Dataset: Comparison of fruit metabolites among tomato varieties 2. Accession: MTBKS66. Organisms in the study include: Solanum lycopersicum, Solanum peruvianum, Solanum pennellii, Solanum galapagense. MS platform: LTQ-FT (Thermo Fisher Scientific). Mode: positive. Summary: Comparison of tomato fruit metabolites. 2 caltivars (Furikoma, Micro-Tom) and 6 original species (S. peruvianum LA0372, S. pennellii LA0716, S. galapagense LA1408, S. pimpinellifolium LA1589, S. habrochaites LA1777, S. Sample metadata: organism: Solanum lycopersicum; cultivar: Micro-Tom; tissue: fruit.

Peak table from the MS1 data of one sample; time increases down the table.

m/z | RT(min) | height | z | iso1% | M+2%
469.347 | 24.84 | 4.9e3 | - | - | -
375.900 | 24.84 | 4.0e3 | - | - | -
810.397 | 24.87 | 3.2e4 | - | - | -
1103.702 | 24.87 | 1.1e4 | - | - | -
236.181 | 24.87 | 6.1e3 | - | - | -
236.177 | 24.87 | 4.7e3 | - | - | -
443.227 | 24.91 | 1.1e4 | - | - | -
470.357 | 24.91 | 9.5e3 | - | - | -
1118.688 | 24.91 | 6.7e3 | - | - | -
142.098 | 24.94 | 6.5e4 | - | - | -
224.185 | 24.94 | 4.8e4 | - | - | -
207.159 | 24.97 | 5.4e4 | - | - | -
607.265 | 24.97 | 7.6e3 | - | - | -
540.959 | 24.97 | 5.9e3 | - | - | -
703.317 | 25.00 | 2.3e4 | - | - | -
309.998 | 25.00 | 1.4e4 | - | - | -
610.294 | 25.00 | 1.2e4 | - | - | -
238.201 | 25.00 | 1.1e4 | - | - | -
1119.692 | 25.00 | 6.0e3 | - | - | -
252.217 | 25.02 | 4.5e4 | - | - | -
207.160 | 25.02 | 1.0e4 | - | - | -
679.166 | 25.05 | 1.6e4 | - | - | -
143.101 | 25.05 | 1.0e4 | - | - | -
142.098 | 25.08 | 5.2e4 | - | - | -
461.238 | 25.08 | 2.9e4 | - | - | -
245.115 | 25.08 | 1.4e4 | - | - | -
810.448 | 25.10 | 5.7e3 | - | - | -
223.403 | 25.13 | 6.8e3 | - | - | -
252.217 | 25.16 | 2.5e4 | - | - | -
381.035 | 25.19 | 2.0e4 | - | - | -
378.045 | 25.23 | 8.1e3 | - | - | -
249.206 | 25.26 | 3.2e4 | - | - | -
1118.685 | 25.26 | 8.2e3 | - | - | -
378.047 | 25.26 | 6.7e3 | - | - | -
597.160 | 25.29 | 4.8e4 | 1 | 39 | -
541.281 | 25.29 | 2.9e4 | - | - | -
359.748 | 25.29 | 1.1e4 | - | - | -
543.279 | 25.32 | 1.8e4 | - | - | -
810.375 | 25.32 | 1.2e4 | - | - | -
1101.661 | 25.32 | 8.0e3 | - | - | -
294.264 | 25.32 | 7.0e3 | - | - | -
379.038 | 25.36 | 6.2e4 | - | - | -
198.185 | 25.36 | 1.6e4 | - | - | -
597.172 | 25.36 | 4.0e3 | - | - | -
239.212 | 25.42 | 1.4e4 | - | - | -
539.627 | 25.42 | 1.2e4 | - | - | -
377.041 | 25.45 | 6.9e4 | - | - | -
215.848 | 25.45 | 9.6e3 | - | - | -
612.208 | 25.45 | 7.5e3 | - | - | -
266.233 | 25.49 | 3.4e4 | - | - | -
543.280 | 25.49 | 1.5e4 | - | - | -
561.290 | 25.49 | 1.4e4 | - | - | -
421.171 | 25.49 | 1.1e4 | - | - | -
195.088 | 25.52 | 9.4e3 | - | - | -
810.378 | 25.55 | 1.3e4 | - | - | -
541.281 | 25.58 | 2.1e4 | - | - | -
359.740 | 25.58 | 8.7e3 | - | - | -
525.269 | 25.61 | 3.3e4 | - | - | -
207.159 | 25.61 | 1.7e4 | - | - | -
236.177 | 25.61 | 4.6e3 | - | - | -
379.043 | 25.68 | 6.3e3 | - | - | -
143.118 | 25.71 | 1.2e4 | - | - | -
545.944 | 25.71 | 9.5e3 | - | - | -
236.184 | 25.74 | 5.8e4 | - | - | -
811.375 | 25.74 | 6.5e3 | - | - | -
378.046 | 25.74 | 6.0e3 | - | - | -
811.919 | 25.81 | 2.9e4 | - | - | -
215.849 | 25.81 | 1.1e4 | - | - | -
359.750 | 25.81 | 1.0e4 | - | - | -
812.422 | 25.84 | 8.3e3 | - | - | -
541.265 | 25.87 | 2.6e4 | - | - | -
818.412 | 25.87 | 1.6e4 | - | - | -
294.264 | 25.87 | 8.0e3 | - | - | -
271.188 | 25.87 | 6.2e3 | - | - | -
142.098 | 25.90 | 5.6e4 | - | - | -
249.206 | 25.90 | 3.0e4 | - | - | -
207.159 | 25.90 | 1.4e4 | - | - | -
810.376 | 25.90 | 1.3e4 | - | - | -
540.604 | 25.90 | 1.2e4 | - | - | -
324.207 | 25.90 | 1.0e4 | - | - | -
236.181 | 25.90 | 7.8e3 | - | - | -
267.236 | 25.90 | 6.7e3 | - | - | -
378.040 | 26.00 | 2.9e4 | - | - | -
198.185 | 26.00 | 1.1e4 | - | - | -
269.813 | 26.00 | 1.1e4 | - | - | -
289.070 | 26.03 | 4.1e4 | - | - | -
541.274 | 26.03 | 7.6e3 | - | - | -
289.073 | 26.09 | 1.4e4 | - | - | -
540.621 | 26.12 | 5.4e3 | - | - | -
525.270 | 26.15 | 1.3e4 | - | - | -
382.029 | 26.15 | 1.2e4 | - | - | -
249.206 | 26.18 | 2.7e4 | - | - | -
610.212 | 26.18 | 8.5e3 | - | - | -
236.184 | 26.21 | 5.5e4 | - | - | -
391.284 | 26.21 | 1.1e4 | - | - | -
377.041 | 26.27 | 6.6e4 | 1 | 15 | 94
810.879 | 26.27 | 1.0e4 | - | - | -
269.808 | 26.27 | 9.3e3 | - | - | -
215.848 | 26.27 | 8.5e3 | - | - | -
811.436 | 26.30 | 4.8e3 | - | - | -
